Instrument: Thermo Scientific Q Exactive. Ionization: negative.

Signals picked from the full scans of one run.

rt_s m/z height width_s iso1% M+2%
63 203.960 4.6e4 4 - -
64 137.892 5.3e4 4 - -
65 145.971 6.8e4 9 - -
65 143.915 6.2e4 6 - -
66 695.312 2.1e5 5 45 -
66 498.930 1.5e5 5 - -
66 194.906 7.1e4 10 - -
67 343.170 3.4e5 5 32 -
67 671.107 1.9e5 4 26 -
67 136.892 1.7e5 9 - -
67 735.120 7.9e4 3 - -
67 434.006 7.3e4 6 - -
67 117.929 7.1e4 30 - -
67 135.895 5.7e4 6 - -
68 607.094 3.5e5 4 22 -
68 150.009 1.1e5 5 - -
68 489.277 7.9e4 6 - -
68 621.110 7.3e4 5 - -
68 151.006 7.0e4 5 - -
68 167.020 7.0e4 4 - -
68 387.097 3.9e5 5 18 19
68 543.082 3.1e5 5 - -
68 160.935 2.0e5 15 - -
68 602.088 1.5e5 5 - -
68 451.151 1.4e5 5 - -
68 524.111 1.2e5 4 - -
68 461.291 1.0e5 5 - -
68 526.090 9.7e4 5 - -
68 525.111 9.1e4 5 - -
68 389.046 8.9e4 5 - -
68 415.306 8.6e4 5 - -
68 521.082 8.6e4 5 - -
68 423.074 8.5e4 2 - -
68 225.994 8.0e4 9 - -
68 437.290 7.9e4 5 - -
68 447.118 6.5e4 3 - -
68 289.948 5.9e4 8 - -
68 177.967 5.3e4 7 - -
68 403.306 5.1e4 3 - -
68 445.084 5.0e4 3 - -
68 467.244 4.7e4 3 - -
69 365.246 4.5e5 4 16 31
69 371.066 4.3e5 5 20 -
69 431.301 4.3e5 5 - -
69 359.048 4.2e5 5 18 -
69 447.064 4.2e5 4 28 18
69 473.282 3.9e5 5 29 -
69 392.265 3.9e5 4 19 -
69 479.069 3.5e5 4 - -
69 205.160 3.5e5 7 15 -
69 433.317 3.1e5 5 25 -
69 450.093 2.9e5 3 28 -
69 375.275 2.8e5 4 - -
69 376.074 2.4e5 4 - -
69 476.192 2.1e5 5 - -
69 361.187 1.8e5 5 - -
69 389.077 1.7e5 5 - -
69 433.066 1.7e5 6 - -
69 339.200 1.6e5 5 - -
69 373.100 1.6e5 5 - -
69 349.055 1.4e5 4 - -
69 413.291 1.3e5 5 - -
69 389.538 1.2e5 4 - -
69 74.990 1.2e5 5 - -
69 249.956 1.2e5 9 - -
69 557.097 1.1e5 5 - -
69 420.297 1.1e5 4 - -
69 251.148 9.6e4 5 - -
69 92.022 7.9e4 4 - -
69 91.957 7.4e4 3 - -
69 436.291 7.3e4 2 - -
69 329.155 5.6e4 3 - -
70 325.184 4.4e5 4 21 -
70 528.070 2.7e5 4 38 -
70 452.072 1.8e5 4 - -
70 493.085 1.4e5 4 - -
70 449.173 9.8e4 3 - -
70 317.072 7.5e4 4 - -
70 434.275 6.7e4 2 - -
70 259.064 2.3e5 4 - -
70 302.055 1.6e5 4 - -
70 221.155 1.5e5 6 - -
70 247.170 1.4e5 6 - -
70 514.017 1.1e5 3 - -
70 275.036 9.7e4 3 - -
70 429.073 9.7e4 4 - -
70 243.069 7.9e4 3 - -
70 404.150 6.7e4 3 - -
70 204.000 6.4e4 8 - -
70 227.015 5.0e4 4 - -
71 311.169 4.5e5 5 21 -
71 454.051 4.0e5 3 23 18
71 305.215 3.4e5 4 - -
71 315.058 3.4e5 5 - -
71 298.047 2.8e5 6 - -
71 463.327 2.4e5 5 32 -
71 297.153 2.1e5 5 - -
71 445.199 2.0e5 3 - -
71 378.053 1.9e5 4 - -
71 315.137 1.5e5 4 - -
71 448.174 1.5e5 4 - -
71 300.080 1.5e5 4 - -
71 249.149 1.4e5 7 - -
71 305.049 1.2e5 3 - -
71 101.981 1.1e5 10 - -
71 445.186 1.0e5 4 - -
71 252.930 9.6e4 7 - -
71 301.166 9.3e4 10 - -
71 432.304 8.1e4 4 - -
71 413.197 7.7e4 3 - -
71 316.057 6.6e4 3 - -
71 243.053 1.5e5 5 - -
71 217.976 1.3e5 5 - -
71 209.949 1.3e5 5 - -
71 183.984 9.5e4 9 - -
71 405.286 9.3e4 3 - -
71 294.982 8.3e4 2 - -
71 432.221 8.2e4 2 - -
71 119.050 5.1e4 6 - -
72 483.169 2.1e5 4 - -
72 207.945 1.6e5 9 - -
72 243.899 1.1e5 4 - -
72 148.970 8.1e4 7 - -
72 148.952 4.6e5 5 - -
72 82.954 3.8e5 5 - -
72 102.950 3.4e5 6 - -
72 100.978 2.7e5 3 - -
72 238.940 1.8e5 5 - -
72 343.285 1.3e5 3 - -
72 273.127 1.3e5 3 - -
72 165.020 1.3e5 11 - -
72 119.008 6.4e4 2 - -
73 380.032 3.7e5 3 - -
73 307.264 3.6e5 3 - -
73 269.249 3.5e5 3 - -
73 300.026 3.0e5 3 - -
73 313.119 2.6e5 5 - -
73 402.020 1.8e5 4 - -
73 84.951 1.8e5 5 - -
73 409.236 1.6e5 2 - -
73 158.061 1.3e5 2 - -
73 162.056 1.0e5 4 - -
74 226.061 4.3e5 3 - -
74 241.217 4.1e5 3 - -
74 491.149 3.9e5 3 - -
74 223.134 3.3e5 7 - -
74 337.236 2.7e5 2 - -
74 341.269 1.6e5 2 - -
74 301.006 1.6e5 3 - -
74 267.233 1.2e5 2 - -
74 169.050 8.1e4 8 - -
74 239.129 4.2e5 3 - -
74 273.186 3.9e5 3 - -
74 295.609 3.2e5 2 - -
74 361.182 3.1e5 2 - -
74 299.201 3.0e5 3 - -
74 619.288 3.0e5 2 - -
74 224.165 2.8e5 3 - -
74 280.138 2.8e5 2 - -
74 580.362 2.6e5 3 - -
74 555.272 2.6e5 2 - -
74 626.346 2.5e5 3 - -
74 322.184 2.3e5 3 - -
74 279.614 2.2e5 2 - -
74 313.238 1.9e5 2 - -
74 243.196 1.8e5 2 - -
74 215.165 1.7e5 3 - -
74 315.196 1.7e5 2 - -
74 227.165 1.7e5 4 - -
74 500.278 1.6e5 2 - -
74 295.228 1.6e5 2 - -
74 311.223 1.4e5 2 - -
74 257.139 1.3e5 6 - -
74 391.192 1.2e5 2 - -
74 187.007 1.1e5 2 - -
74 207.139 9.7e4 3 - -
74 507.272 9.0e4 2 - -
74 287.150 7.0e4 3 - -
75 202.091 4.5e5 3 - -
75 211.097 4.1e5 4 - -
75 269.139 4.0e5 3 - -
75 193.123 3.5e5 2 - -
75 140.963 3.0e5 11 - -
75 314.975 2.9e5 3 - -
75 243.160 2.6e5 7 - -
75 135.045 2.6e5 4 - -
75 213.150 2.5e5 4 - -
75 288.619 2.3e5 2 - -
75 365.118 2.2e5 2 - -
75 270.207 2.1e5 2 - -
75 214.145 2.1e5 6 - -
75 333.091 2.0e5 4 - -
75 285.207 1.9e5 3 - -
75 241.144 1.9e5 3 - -
75 201.077 1.8e5 7 - -
75 227.129 1.8e5 3 - -
75 173.118 1.8e5 6 - -
75 155.108 1.7e5 3 - -
75 258.153 1.7e5 2 - -
75 167.071 1.7e5 7 - -
75 229.144 1.7e5 6 - -
75 259.118 1.7e5 6 - -
75 240.106 1.6e5 2 - -
75 201.113 1.6e5 6 - -
75 209.155 1.5e5 3 - -
75 287.612 1.4e5 2 - -
75 187.061 1.4e5 7 - -
75 305.172 1.4e5 4 - -
75 215.129 1.4e5 7 - -
75 291.124 1.3e5 2 - -
75 187.134 1.3e5 6 - -
75 182.009 1.3e5 4 - -
75 147.066 1.3e5 9 - -
75 273.134 1.2e5 3 - -
75 277.144 1.2e5 4 - -
75 192.049 1.1e5 3 - -
75 227.092 1.0e5 6 - -
75 97.066 1.0e5 6 - -
75 256.155 9.8e4 5 - -
75 216.106 9.6e4 3 - -
75 271.155 9.0e4 4 - -
75 175.061 8.7e4 6 - -
75 189.077 8.7e4 7 - -
75 197.049 8.2e4 8 - -
75 217.108 7.7e4 5 - -
75 271.191 7.7e4 4 - -
75 200.129 7.4e4 8 - -
75 148.906 3.3e5 2 - -
75 100.979 2.5e5 6 - -
75 173.082 1.9e5 9 - -
75 133.051 1.8e5 14 - -
75 199.097 1.4e5 8 - -
75 114.936 1.3e5 5 - -
75 183.066 1.1e5 12 - -
75 105.920 1.0e5 10 - -
75 231.087 9.2e4 6 - -
75 213.113 8.7e4 5 - -
76 159.066 4.6e5 12 - -
76 141.071 3.4e5 3 - -
76 145.050 3.3e5 22 - -
76 215.092 1.5e5 8 - -
76 123.009 8.4e4 20 - -
76 127.897 3.3e5 9 - -
76 159.939 1.2e5 17 - -
76 313.946 1.1e5 12 - -
76 272.935 1.0e5 9 - -
76 186.113 8.8e4 11 - -
76 219.007 7.8e4 10 - -
76 155.046 7.8e4 22 - -
76 218.067 7.6e4 10 - -
76 78.959 7.2e4 9 - -
76 232.082 6.4e4 16 - -
76 157.994 5.8e4 18 - -
76 89.051 5.5e4 26 - -
76 154.051 5.3e4 19 - -
76 241.018 4.6e4 25 - -
77 140.964 2.9e5 5 - -
77 159.869 2.1e5 7 - -
77 103.957 1.1e5 9 - -
77 173.045 1.1e5 10 - -
77 338.998 8.1e4 22 - -
77 166.984 7.4e4 10 - -
77 312.945 6.9e4 10 - -
77 236.992 6.7e4 15 - -
77 113.989 5.9e4 18 - -
77 118.970 5.9e4 20 - -
77 160.061 5.6e4 18 - -
78 179.918 2.9e5 6 - -
78 98.967 1.5e5 15 - -
78 181.917 1.2e5 6 - -
78 330.032 7.0e4 4 - -
78 104.035 6.8e4 21 - -
78 171.020 6.4e4 13 - -
78 143.915 4.0e5 15 - -
78 147.946 4.0e5 9 - -
78 180.878 2.0e5 3 - -
78 149.945 1.8e5 9 - -
78 107.994 8.7e4 20 - -
78 134.025 6.0e4 37 - -
78 188.033 4.7e4 53 - -
79 218.006 3.8e5 15 - -
79 148.063 1.3e5 20 - -
79 235.953 1.1e5 15 - -
79 183.926 1.1e5 9 - -
79 187.905 9.1e4 12 - -
79 174.986 7.7e4 18 - -
79 228.932 7.6e4 15 - -
79 299.006 3.1e5 21 - -
79 157.871 2.3e5 8 - -
79 114.936 2.1e5 5 - -
79 220.996 1.4e5 13 - -
79 232.975 1.0e5 22 - -
79 381.009 1.0e5 21 - -
79 235.974 9.9e4 22 - -
79 116.935 8.6e4 10 - -
79 316.979 7.1e4 26 - -
79 162.020 6.8e4 17 - -
79 322.967 6.4e4 19 - -
79 270.942 5.9e4 28 - -
79 238.969 5.7e4 17 - -
79 206.067 5.2e4 19 - -
79 192.958 5.2e4 14 - -
79 134.036 4.6e4 19 - -
80 99.926 4.5e5 16 - -
80 106.986 9.3e4 76 - -
80 178.973 8.9e4 8 - -
80 311.946 6.0e4 13 - -
80 141.071 3.0e5 8 - -
80 119.077 2.5e5 12 - -
80 158.989 8.2e4 27 - -
80 118.051 8.0e4 21 - -
80 151.051 7.6e4 23 - -
80 144.916 6.1e4 14 - -
80 75.029 5.8e4 20 - -
81 263.012 1.1e5 26 - -
81 105.019 6.4e4 7 - -
81 119.025 5.5e4 24 - -
81 125.024 5.1e4 16 - -
81 153.030 4.6e4 25 - -
82 365.031 1.1e5 20 - -
82 156.998 9.5e4 22 - -
82 194.906 7.8e4 9 - -
82 278.000 6.6e4 15 - -
82 328.984 5.1e4 23 - -
82 530.279 4.8e4 26 - -
82 113.024 2.1e5 3 - -
82 159.015 8.4e4 14 - -
82 107.036 7.7e4 24 - -
83 136.991 4.7e4 29 - -
84 105.019 6.4e4 6 - -
85 74.988 5.7e4 15 - -
86 138.031 6.9e4 22 - -
86 146.997 5.6e4 20 - -
86 92.025 8.7e4 29 - -
86 138.056 5.1e4 25 - -
87 177.967 6.2e4 32 - -
87 121.039 2.6e5 86 - -
87 259.970 5.2e4 28 - -
88 171.077 5.2e4 21 - -
89 112.015 8.7e4 23 - -
89 114.936 8.4e4 14 - -
89 188.905 7.1e4 24 - -
89 189.008 9.9e4 21 - -
89 204.000 9.0e4 32 - -
89 79.957 5.8e4 38 - -
90 219.977 1.3e5 22 - -
90 92.011 1.3e5 15 - -
90 305.023 8.7e4 23 - -
90 227.041 5.8e4 20 - -
90 286.003 5.6e4 25 - -
90 149.047 5.5e4 25 - -
90 133.997 4.9e4 22 - -
90 301.981 6.1e4 25 - -
91 119.077 2.4e5 7 - -
91 169.017 1.1e5 19 - -
91 172.098 8.0e4 28 - -
91 124.052 7.3e4 25 - -
91 134.097 5.1e4 23 - -
93 122.025 1.8e5 20 - -
93 167.020 1.2e5 22 - -
93 182.046 1.1e5 18 - -
93 239.032 1.1e5 21 - -
94 115.004 3.0e5 18 - -
94 172.040 2.4e5 16 21 -
94 246.008 1.8e5 16 - -
94 159.056 1.6e5 22 - -
94 204.066 9.9e4 16 - -
94 150.056 7.4e4 32 - -
95 160.914 6.3e4 15 - -
97 88.999 1.3e5 19 - -
97 96.020 7.3e4 24 - -
99 129.005 1.9e5 22 - -
99 225.994 9.7e4 28 - -
99 192.066 1.8e5 16 - -
100 123.989 2.4e5 34 - -
100 249.956 9.9e4 25 - -
100 188.939 6.7e4 29 - -
100 88.015 2.9e5 24 - -
100 115.921 2.9e5 23 - -
100 141.071 1.4e5 9 - -
100 86.025 1.4e5 24 - -
100 248.973 8.9e4 33 - -
101 140.919 1.8e5 17 - -
101 130.944 1.5e5 22 - -
101 178.815 9.1e4 14 - -
101 176.817 6.5e4 14 - -
101 114.936 6.1e4 4 - -
102 207.945 1.2e5 14 - -
102 142.917 1.7e5 17 - -
102 86.997 1.5e5 30 - -
103 93.021 6.5e4 34 - -
103 176.983 6.2e4 14 - -
103 183.984 8.4e4 14 - -
103 169.849 5.3e4 15 - -
104 119.947 1.4e5 18 - -
104 252.930 1.1e5 13 - -
104 145.971 5.5e4 18 - -
104 121.944 4.9e4 16 - -
105 119.077 1.3e5 4 - -
106 85.974 1.3e5 21 - -
